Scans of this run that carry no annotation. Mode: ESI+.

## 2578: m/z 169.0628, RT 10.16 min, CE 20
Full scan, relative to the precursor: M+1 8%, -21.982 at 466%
mass=83.064, height=11
mass=95.064, height=100
mass=96.070, height=11
mass=97.079, height=10
mass=124.091, height=63

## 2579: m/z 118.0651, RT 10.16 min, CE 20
mass=74.063, height=100
mass=102.059, height=25

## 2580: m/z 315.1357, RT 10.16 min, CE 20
mass=95.063, height=10
mass=147.081, height=10
mass=151.053, height=29
mass=152.037, height=20
mass=168.082, height=35
mass=169.063, height=100

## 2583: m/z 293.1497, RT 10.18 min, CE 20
mass=84.048, height=17
mass=86.100, height=8
mass=88.043, height=4
mass=101.074, height=7
mass=130.054, height=70
mass=131.058, height=3
mass=132.105, height=4
mass=147.081, height=100
mass=148.084, height=6
mass=212.134, height=4
mass=230.143, height=11
mass=258.140, height=10
mass=276.150, height=28
mass=277.154, height=3

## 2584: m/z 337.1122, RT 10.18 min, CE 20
mass=130.054, height=34
mass=147.081, height=100
mass=262.135, height=22

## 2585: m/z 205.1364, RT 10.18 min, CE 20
mass=85.032, height=100
mass=129.059, height=60

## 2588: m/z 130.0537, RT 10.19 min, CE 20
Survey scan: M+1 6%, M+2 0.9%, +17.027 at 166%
mass=69.036, height=1
mass=83.063, height=1
mass=84.048, height=100
mass=85.031, height=3
mass=85.051, height=3
mass=102.059, height=1
mass=130.054, height=12

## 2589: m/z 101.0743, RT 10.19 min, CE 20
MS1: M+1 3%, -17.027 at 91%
mass=84.048, height=100

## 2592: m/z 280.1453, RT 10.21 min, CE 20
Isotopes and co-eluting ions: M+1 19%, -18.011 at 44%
mass=72.084, height=26
mass=84.084, height=22
mass=87.034, height=9
mass=97.032, height=9
mass=102.095, height=7
mass=118.090, height=15
mass=127.044, height=11
mass=130.091, height=11
mass=198.118, height=10
mass=216.127, height=47
mass=234.141, height=9
mass=244.124, height=28
mass=262.134, height=100
mass=263.138, height=13

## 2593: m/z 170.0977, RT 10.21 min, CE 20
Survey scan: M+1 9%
mass=95.064, height=100
mass=96.071, height=27
mass=109.080, height=12
mass=124.091, height=53
mass=168.081, height=23

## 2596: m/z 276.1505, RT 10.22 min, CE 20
mass=262.136, height=100

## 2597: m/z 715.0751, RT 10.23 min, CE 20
mass=177.049, height=26
mass=179.046, height=36
mass=338.057, height=92
mass=340.054, height=100
mass=342.051, height=46
mass=391.060, height=22
mass=393.058, height=44
mass=395.054, height=28
mass=444.065, height=21
mass=446.061, height=55
mass=448.059, height=42
mass=499.065, height=41
mass=501.063, height=48
mass=503.059, height=22

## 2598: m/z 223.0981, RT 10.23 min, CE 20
mass=85.032, height=100
mass=149.065, height=59

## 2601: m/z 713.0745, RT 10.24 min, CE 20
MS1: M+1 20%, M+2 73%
mass=177.049, height=45
mass=179.046, height=49
mass=336.059, height=30
mass=338.057, height=100
mass=340.053, height=84
mass=342.051, height=27
mass=391.061, height=36
mass=393.057, height=44
mass=444.064, height=40
mass=446.062, height=62
mass=448.058, height=32
mass=497.069, height=31
mass=499.065, height=56
mass=501.062, height=41

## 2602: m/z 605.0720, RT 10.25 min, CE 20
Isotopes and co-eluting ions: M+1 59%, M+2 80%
mass=338.055, height=100

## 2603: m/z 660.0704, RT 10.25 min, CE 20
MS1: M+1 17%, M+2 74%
mass=340.052, height=100

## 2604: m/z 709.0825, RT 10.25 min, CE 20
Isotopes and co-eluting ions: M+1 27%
mass=177.049, height=42
mass=179.046, height=27
mass=336.059, height=67
mass=338.056, height=100
mass=340.053, height=41
mass=389.063, height=23
mass=391.060, height=45
mass=393.057, height=24
mass=442.068, height=24
mass=444.064, height=54
mass=446.060, height=40
mass=497.068, height=42
mass=499.065, height=41
mass=552.070, height=19

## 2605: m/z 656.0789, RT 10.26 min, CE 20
mass=338.055, height=100

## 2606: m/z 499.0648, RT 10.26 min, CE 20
mass=177.048, height=100
mass=497.356, height=72

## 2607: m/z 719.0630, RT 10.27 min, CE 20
mass=179.045, height=25
mass=181.044, height=17
mass=338.057, height=28
mass=340.053, height=100
mass=342.051, height=93
mass=344.047, height=35
mass=393.057, height=23
mass=395.054, height=36
mass=446.063, height=18
mass=448.058, height=48
mass=450.055, height=41
mass=501.063, height=28
mass=503.059, height=35
mass=505.055, height=23

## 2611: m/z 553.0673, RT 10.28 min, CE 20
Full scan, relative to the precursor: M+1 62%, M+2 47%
mass=71.039, height=54
mass=177.049, height=48
mass=179.045, height=50
mass=285.052, height=24
mass=287.050, height=23
mass=336.060, height=22
mass=337.058, height=22
mass=338.057, height=100
mass=339.055, height=50
mass=340.053, height=96
mass=341.053, height=30
mass=342.051, height=23
mass=391.061, height=21
mass=393.056, height=30

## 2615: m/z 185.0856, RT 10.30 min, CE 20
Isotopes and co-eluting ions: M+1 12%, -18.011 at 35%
mass=121.068, height=100

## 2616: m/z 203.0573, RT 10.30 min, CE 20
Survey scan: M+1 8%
mass=85.031, height=100
mass=149.066, height=64

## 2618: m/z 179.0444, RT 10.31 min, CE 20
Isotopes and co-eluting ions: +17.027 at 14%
mass=71.051, height=100
mass=113.064, height=95

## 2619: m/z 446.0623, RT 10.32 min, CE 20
mass=177.049, height=79
mass=179.045, height=100

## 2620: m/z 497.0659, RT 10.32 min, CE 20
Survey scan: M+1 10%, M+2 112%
mass=104.110, height=72
mass=179.044, height=35
mass=184.077, height=100

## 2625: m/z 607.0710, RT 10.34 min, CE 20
mass=338.054, height=86
mass=339.057, height=100
mass=340.052, height=96

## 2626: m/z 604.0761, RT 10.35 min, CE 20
mass=338.056, height=100

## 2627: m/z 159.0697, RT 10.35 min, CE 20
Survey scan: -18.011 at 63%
mass=70.068, height=100
mass=71.052, height=60
mass=113.063, height=70

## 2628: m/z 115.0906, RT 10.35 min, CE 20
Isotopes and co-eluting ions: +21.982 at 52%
mass=70.068, height=100
mass=72.058, height=13
mass=72.083, height=10
mass=76.043, height=9

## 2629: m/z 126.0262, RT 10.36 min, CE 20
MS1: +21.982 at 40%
mass=71.064, height=100
mass=85.055, height=22
mass=88.089, height=30
mass=108.014, height=25
mass=126.025, height=25

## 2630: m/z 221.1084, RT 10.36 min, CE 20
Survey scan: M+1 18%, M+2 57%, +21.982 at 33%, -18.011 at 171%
mass=84.047, height=56
mass=85.032, height=87
mass=90.059, height=38
mass=93.073, height=33
mass=97.069, height=23
mass=107.053, height=22
mass=111.084, height=19
mass=121.068, height=43
mass=130.114, height=25
mass=139.081, height=100
mass=145.055, height=39
mass=149.065, height=53
mass=167.074, height=44
mass=185.085, height=19

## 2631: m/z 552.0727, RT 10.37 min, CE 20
mass=71.040, height=65
mass=73.036, height=18
mass=177.049, height=62
mass=179.045, height=32
mass=285.051, height=19
mass=336.061, height=31
mass=337.059, height=24
mass=338.056, height=100
mass=339.054, height=55
mass=340.053, height=66
mass=342.051, height=23
mass=393.056, height=19
mass=446.064, height=24
mass=448.057, height=17

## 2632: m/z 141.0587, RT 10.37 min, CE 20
mass=67.057, height=46
mass=95.053, height=36
mass=126.026, height=100

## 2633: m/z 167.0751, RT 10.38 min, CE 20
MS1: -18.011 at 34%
mass=83.063, height=12
mass=95.064, height=100
mass=96.069, height=12
mass=109.080, height=9
mass=120.085, height=10
mass=124.090, height=48

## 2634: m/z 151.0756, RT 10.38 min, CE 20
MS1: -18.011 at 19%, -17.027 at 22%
mass=68.052, height=2
mass=76.042, height=100
mass=77.046, height=3
mass=87.047, height=5
mass=115.043, height=3

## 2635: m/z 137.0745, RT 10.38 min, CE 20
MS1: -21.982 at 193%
mass=94.068, height=69
mass=101.026, height=59
mass=137.076, height=100

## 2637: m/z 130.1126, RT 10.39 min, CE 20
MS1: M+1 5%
mass=68.027, height=6
mass=71.063, height=100
mass=72.066, height=3
mass=74.026, height=1
mass=84.048, height=4
mass=85.054, height=35
mass=86.057, height=1
mass=88.090, height=31
mass=89.093, height=1
mass=113.086, height=14
mass=130.113, height=53

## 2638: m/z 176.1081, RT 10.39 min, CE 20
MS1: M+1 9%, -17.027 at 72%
mass=67.057, height=6
mass=70.068, height=100
mass=71.052, height=17
mass=71.071, height=3
mass=95.053, height=6
mass=113.063, height=19
mass=113.074, height=39
mass=114.059, height=4
mass=115.090, height=6
mass=116.074, height=6
mass=123.048, height=6
mass=141.057, height=4
mass=159.081, height=29
mass=160.086, height=3

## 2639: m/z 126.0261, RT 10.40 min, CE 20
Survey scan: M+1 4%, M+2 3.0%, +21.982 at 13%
mass=71.063, height=100
mass=85.054, height=19
mass=88.090, height=25
mass=108.015, height=17
mass=126.026, height=38

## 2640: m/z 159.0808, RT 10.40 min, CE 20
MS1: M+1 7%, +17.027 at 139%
mass=70.068, height=100
mass=71.052, height=28
mass=113.064, height=18
mass=113.075, height=38

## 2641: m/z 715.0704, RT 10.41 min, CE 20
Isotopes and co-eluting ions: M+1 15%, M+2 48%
mass=177.049, height=33
mass=179.045, height=49
mass=338.057, height=76
mass=340.054, height=100
mass=342.050, height=42
mass=391.060, height=23
mass=393.058, height=46
mass=395.055, height=26
mass=444.064, height=25
mass=446.061, height=59
mass=448.058, height=41
mass=499.064, height=41
mass=501.061, height=48
mass=503.060, height=22

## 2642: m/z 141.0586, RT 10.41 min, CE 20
mass=67.057, height=32
mass=71.052, height=40
mass=113.065, height=29
mass=126.026, height=100

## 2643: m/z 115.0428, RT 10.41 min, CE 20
mass=68.027, height=16
mass=70.068, height=100

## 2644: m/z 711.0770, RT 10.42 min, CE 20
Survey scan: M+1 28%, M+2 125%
mass=177.049, height=47
mass=179.046, height=36
mass=336.060, height=44
mass=338.056, height=100
mass=340.054, height=57
mass=391.060, height=44
mass=393.057, height=35
mass=444.064, height=47
mass=446.060, height=48
mass=448.058, height=17
mass=497.067, height=40
mass=499.064, height=44
mass=501.061, height=23
mass=552.069, height=20

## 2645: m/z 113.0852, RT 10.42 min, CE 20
mass=68.028, height=34
mass=70.068, height=100

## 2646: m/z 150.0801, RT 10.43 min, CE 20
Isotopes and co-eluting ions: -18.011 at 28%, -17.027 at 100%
mass=76.042, height=52
mass=84.048, height=100
mass=85.051, height=11
mass=87.048, height=16
mass=102.059, height=20
mass=115.043, height=14
mass=130.055, height=9

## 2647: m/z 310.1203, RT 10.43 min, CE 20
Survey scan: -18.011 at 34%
mass=84.048, height=20
mass=97.032, height=31
mass=114.059, height=15
mass=130.054, height=21
mass=142.054, height=15
mass=148.065, height=19
mass=160.065, height=14
mass=161.072, height=15
mass=223.119, height=12
mass=226.076, height=15
mass=274.099, height=24
mass=292.109, height=100
mass=310.119, height=13

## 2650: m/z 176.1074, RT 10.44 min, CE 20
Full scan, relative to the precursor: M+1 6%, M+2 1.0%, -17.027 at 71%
mass=70.068, height=100
mass=71.052, height=5
mass=71.071, height=4
mass=95.053, height=2
mass=113.075, height=52
mass=114.058, height=8
mass=114.077, height=4
mass=115.090, height=7
mass=116.074, height=10
mass=123.048, height=2
mass=141.058, height=2
mass=159.081, height=44
mass=160.084, height=5
mass=176.107, height=2

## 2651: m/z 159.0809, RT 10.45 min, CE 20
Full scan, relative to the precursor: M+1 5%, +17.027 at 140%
mass=70.068, height=100
mass=71.052, height=9
mass=113.075, height=36

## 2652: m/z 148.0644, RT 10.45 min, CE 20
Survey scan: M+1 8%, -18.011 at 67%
mass=76.042, height=2
mass=84.047, height=100
mass=85.031, height=3
mass=85.051, height=5
mass=87.048, height=3
mass=102.058, height=20
mass=115.043, height=5
mass=130.054, height=18
mass=148.066, height=2

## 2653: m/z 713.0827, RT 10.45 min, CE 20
mass=177.049, height=41
mass=179.046, height=49
mass=336.059, height=34
mass=338.056, height=100
mass=340.054, height=88
mass=342.052, height=25
mass=391.060, height=38
mass=393.057, height=47
mass=444.063, height=41
mass=446.061, height=61
mass=448.058, height=32
mass=497.068, height=26
mass=499.065, height=52
mass=501.062, height=34

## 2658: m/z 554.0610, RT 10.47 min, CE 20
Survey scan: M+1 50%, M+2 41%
mass=71.040, height=33
mass=179.046, height=50
mass=338.056, height=91
mass=339.053, height=43
mass=340.050, height=100
mass=393.061, height=42

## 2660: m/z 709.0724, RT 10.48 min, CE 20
mass=177.048, height=42
mass=179.046, height=19
mass=336.059, height=62
mass=338.057, height=100
mass=340.053, height=41
mass=389.063, height=18
mass=391.060, height=37
mass=393.058, height=20
mass=442.065, height=22
mass=444.063, height=41
mass=446.060, height=30
mass=495.072, height=14
mass=497.068, height=35
mass=499.064, height=33

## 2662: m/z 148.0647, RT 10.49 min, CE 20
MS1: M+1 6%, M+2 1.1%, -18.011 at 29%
mass=84.047, height=100
mass=85.031, height=2
mass=85.051, height=3
mass=102.058, height=27
mass=103.061, height=1
mass=130.054, height=12
mass=148.065, height=2

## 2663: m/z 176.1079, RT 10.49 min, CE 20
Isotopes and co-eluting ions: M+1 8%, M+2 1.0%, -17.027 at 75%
mass=70.068, height=100
mass=71.052, height=1
mass=71.071, height=5
mass=86.064, height=2
mass=113.075, height=47
mass=114.059, height=6
mass=114.078, height=3
mass=115.090, height=6
mass=116.074, height=8
mass=141.070, height=1
mass=159.081, height=39
mass=160.084, height=3
mass=176.108, height=1

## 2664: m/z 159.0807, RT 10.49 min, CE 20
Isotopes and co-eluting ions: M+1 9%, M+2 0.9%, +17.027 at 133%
mass=70.068, height=100
mass=113.075, height=39
mass=114.058, height=7
mass=159.082, height=6

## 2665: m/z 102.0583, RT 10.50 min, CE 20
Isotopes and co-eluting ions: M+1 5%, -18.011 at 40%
mass=84.047, height=100

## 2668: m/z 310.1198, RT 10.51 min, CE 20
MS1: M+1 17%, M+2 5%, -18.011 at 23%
mass=84.047, height=13
mass=97.032, height=30
mass=114.059, height=12
mass=127.043, height=8
mass=130.054, height=15
mass=142.055, height=9
mass=148.065, height=21
mass=161.072, height=9
mass=226.076, height=15
mass=246.103, height=10
mass=274.097, height=28
mass=292.109, height=100
mass=293.111, height=11
mass=310.119, height=9

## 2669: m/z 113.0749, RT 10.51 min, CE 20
mass=68.027, height=12
mass=70.068, height=100
mass=95.064, height=12

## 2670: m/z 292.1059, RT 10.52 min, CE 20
mass=84.047, height=23
mass=85.032, height=2
mass=86.099, height=4
mass=87.034, height=2
mass=88.042, height=2
mass=102.058, height=22
mass=130.054, height=27
mass=132.105, height=2
mass=148.065, height=100
mass=161.073, height=2
mass=230.143, height=7
mass=258.140, height=4
mass=276.150, height=14
mass=277.153, height=2

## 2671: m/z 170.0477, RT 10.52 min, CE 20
mass=83.063, height=21
mass=95.063, height=18
mass=96.072, height=24
mass=97.078, height=12
mass=109.080, height=12
mass=124.091, height=100

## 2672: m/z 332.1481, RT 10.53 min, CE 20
mass=288.161, height=100
mass=332.149, height=58

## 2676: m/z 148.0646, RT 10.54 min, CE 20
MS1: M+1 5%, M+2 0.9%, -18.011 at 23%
mass=84.047, height=100
mass=85.032, height=3
mass=85.051, height=5
mass=102.058, height=28
mass=103.062, height=1
mass=130.054, height=12
mass=148.065, height=3

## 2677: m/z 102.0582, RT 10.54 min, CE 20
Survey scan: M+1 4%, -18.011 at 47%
mass=84.047, height=100

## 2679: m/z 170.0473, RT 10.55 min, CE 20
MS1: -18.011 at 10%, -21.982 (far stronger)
mass=83.064, height=13
mass=96.072, height=25
mass=109.080, height=13
mass=124.091, height=100

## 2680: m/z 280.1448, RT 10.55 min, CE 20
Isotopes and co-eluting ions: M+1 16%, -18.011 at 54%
mass=72.083, height=34
mass=84.085, height=14
mass=114.095, height=10
mass=118.089, height=16
mass=127.044, height=10
mass=130.091, height=19
mass=133.066, height=23
mass=148.066, height=14
mass=198.118, height=14
mass=216.128, height=47
mass=234.137, height=10
mass=244.123, height=24
mass=262.134, height=100
mass=263.137, height=14

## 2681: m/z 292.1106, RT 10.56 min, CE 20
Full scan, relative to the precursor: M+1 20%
mass=84.048, height=26
mass=86.100, height=3
mass=88.043, height=1
mass=97.031, height=1
mass=102.059, height=21
mass=130.054, height=30
mass=132.105, height=2
mass=148.065, height=100
mass=149.068, height=1
mass=161.073, height=2
mass=230.143, height=4
mass=258.140, height=2
mass=276.151, height=8

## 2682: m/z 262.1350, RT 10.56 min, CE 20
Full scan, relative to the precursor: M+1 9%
mass=115.090, height=100

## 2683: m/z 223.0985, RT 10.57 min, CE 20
mass=97.032, height=100
mass=144.069, height=83

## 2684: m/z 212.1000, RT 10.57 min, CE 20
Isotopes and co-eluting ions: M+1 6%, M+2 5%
mass=72.084, height=30
mass=90.094, height=19
mass=106.053, height=39
mass=212.101, height=100

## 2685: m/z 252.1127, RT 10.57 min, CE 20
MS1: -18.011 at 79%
mass=84.048, height=65
mass=90.059, height=28
mass=102.059, height=48
mass=130.055, height=43
mass=148.065, height=100
mass=216.092, height=44
mass=234.102, height=71

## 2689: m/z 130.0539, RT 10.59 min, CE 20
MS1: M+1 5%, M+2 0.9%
mass=68.027, height=9
mass=70.067, height=2
mass=71.063, height=100
mass=72.066, height=4
mass=74.027, height=3
mass=84.047, height=70
mass=85.030, height=1
mass=85.054, height=32
mass=86.101, height=1
mass=88.090, height=27
mass=102.059, height=1
mass=113.086, height=16
mass=130.054, height=5

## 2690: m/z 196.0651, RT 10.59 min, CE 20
mass=121.033, height=100

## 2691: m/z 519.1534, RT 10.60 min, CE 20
mass=121.033, height=28
mass=148.065, height=23
mass=196.065, height=100
mass=197.068, height=12
mass=372.099, height=15

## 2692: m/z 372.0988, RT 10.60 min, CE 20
mass=121.033, height=100
mass=130.054, height=19
mass=148.065, height=78
mass=196.065, height=91

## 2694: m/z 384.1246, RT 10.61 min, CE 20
mass=223.099, height=48
mass=252.078, height=100
mass=384.121, height=81

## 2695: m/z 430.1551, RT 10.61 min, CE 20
mass=282.106, height=85
mass=313.282, height=100
mass=393.250, height=87

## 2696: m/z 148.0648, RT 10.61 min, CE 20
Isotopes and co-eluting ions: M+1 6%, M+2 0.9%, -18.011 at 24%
mass=84.047, height=100
mass=85.032, height=3
mass=85.051, height=5
mass=102.058, height=24
mass=103.062, height=1
mass=130.054, height=11
mass=148.065, height=2

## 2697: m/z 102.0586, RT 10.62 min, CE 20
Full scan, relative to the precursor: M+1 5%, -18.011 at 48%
mass=84.047, height=100

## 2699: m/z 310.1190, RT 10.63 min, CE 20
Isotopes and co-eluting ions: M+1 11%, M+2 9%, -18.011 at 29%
mass=84.048, height=15
mass=97.032, height=26
mass=102.059, height=11
mass=114.058, height=12
mass=127.043, height=9
mass=130.054, height=17
mass=142.055, height=9
mass=148.065, height=24
mass=160.066, height=9
mass=226.077, height=16
mass=246.104, height=11
mass=274.098, height=26
mass=292.109, height=100
mass=293.112, height=12

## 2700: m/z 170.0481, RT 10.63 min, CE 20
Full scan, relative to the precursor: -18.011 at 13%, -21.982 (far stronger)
mass=83.063, height=20
mass=95.064, height=12
mass=96.071, height=22
mass=109.080, height=17
mass=124.091, height=100

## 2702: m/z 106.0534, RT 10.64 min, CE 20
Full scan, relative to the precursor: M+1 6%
mass=70.032, height=70
mass=88.043, height=100

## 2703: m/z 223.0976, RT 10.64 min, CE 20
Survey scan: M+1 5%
mass=85.032, height=89
mass=97.031, height=100
mass=125.064, height=39
mass=144.071, height=70

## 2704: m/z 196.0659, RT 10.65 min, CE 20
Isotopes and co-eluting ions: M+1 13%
mass=105.004, height=28
mass=121.033, height=100

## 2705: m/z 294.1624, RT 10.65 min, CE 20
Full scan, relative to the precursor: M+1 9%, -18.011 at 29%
mass=84.047, height=24
mass=86.100, height=7
mass=87.035, height=2
mass=88.043, height=3
mass=102.059, height=21
mass=130.054, height=30
mass=132.106, height=4
mass=148.065, height=100
mass=149.068, height=5
mass=161.073, height=2
mass=230.144, height=9
mass=258.139, height=6
mass=276.150, height=20
mass=277.153, height=3

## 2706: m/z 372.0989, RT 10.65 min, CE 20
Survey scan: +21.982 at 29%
mass=113.027, height=6
mass=121.032, height=100
mass=122.036, height=8
mass=148.065, height=12
mass=196.065, height=64
mass=197.070, height=6

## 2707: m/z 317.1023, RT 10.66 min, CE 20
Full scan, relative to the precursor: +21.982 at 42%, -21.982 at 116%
mass=152.036, height=18
mass=170.048, height=100
mass=212.099, height=47
mass=315.236, height=55

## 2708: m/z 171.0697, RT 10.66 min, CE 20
mass=83.064, height=17
mass=96.072, height=23
mass=97.079, height=14
mass=109.080, height=12
mass=124.091, height=100

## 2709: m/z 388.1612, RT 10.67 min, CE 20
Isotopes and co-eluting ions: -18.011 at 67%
mass=85.031, height=16
mass=103.053, height=15
mass=130.054, height=17
mass=144.070, height=17
mass=148.065, height=83
mass=223.098, height=100

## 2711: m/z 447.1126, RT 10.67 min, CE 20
mass=140.021, height=39
mass=182.031, height=56
mass=208.047, height=38
mass=271.081, height=100
mass=447.114, height=81

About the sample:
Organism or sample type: Homo sapiens
MS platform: Bruker Impact II QqTOF
Study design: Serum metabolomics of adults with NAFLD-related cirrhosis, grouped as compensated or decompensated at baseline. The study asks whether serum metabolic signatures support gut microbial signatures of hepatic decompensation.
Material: serum
Clinical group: compensated NAFLD-related cirrhosis
Method: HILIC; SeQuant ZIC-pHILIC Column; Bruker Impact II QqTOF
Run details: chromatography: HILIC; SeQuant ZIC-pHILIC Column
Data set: Cirrhosis-related metabolomics study
